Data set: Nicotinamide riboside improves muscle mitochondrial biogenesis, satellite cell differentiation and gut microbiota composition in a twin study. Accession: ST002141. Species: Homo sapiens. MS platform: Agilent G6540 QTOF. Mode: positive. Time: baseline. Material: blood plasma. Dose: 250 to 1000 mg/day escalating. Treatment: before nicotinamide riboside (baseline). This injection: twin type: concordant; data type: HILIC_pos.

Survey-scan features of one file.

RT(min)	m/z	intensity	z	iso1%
8.62	208.133	7.3e2	-	-
8.62	600.466	4.6e2	-	-
8.62	393.290	3.9e2	-	-
8.65	168.124	1.1e3	-	-
8.65	408.371	6.0e2	-	-
8.65	211.087	4.5e2	-	-
8.66	322.285	5.6e2	-	-
8.67	325.201	4.4e2	-	-
8.68	428.335	4.8e2	-	-
8.70	378.322	5.5e2	-	-
8.71	483.409	4.4e2	-	-
8.72	212.146	4.2e2	-	-
8.73	124.039	6.1e2	-	-
8.73	556.444	5.5e2	-	-
8.74	111.055	5.2e2	-	-
8.74	203.068	4.1e2	-	-
8.75	358.370	5.8e2	-	-
8.75	211.002	4.0e2	-	-
8.75	584.474	3.9e2	-	-
8.77	112.039	4.7e2	-	-
8.78	413.266	5.6e2	-	-
8.78	103.050	4.6e2	-	-
8.78	308.294	4.2e2	-	-
8.79	227.175	6.5e2	-	-
8.79	369.383	3.9e2	-	-
8.80	395.356	6.6e2	-	-
8.80	229.200	4.7e2	-	-
8.80	195.148	4.2e2	-	-
8.81	322.286	4.3e2	-	-
8.81	139.050	4.0e2	-	-
8.82	145.076	5.5e2	-	-
8.82	538.538	4.3e2	-	-
8.84	336.320	5.5e2	-	-
8.85	570.459	8.5e2	-	-
8.85	226.183	5.0e2	-	-
8.85	600.469	4.8e2	-	-
8.86	208.134	6.6e2	-	-
8.86	323.931	4.7e2	-	-
8.87	142.096	5.3e2	-	-
8.88	496.418	6.7e2	-	-
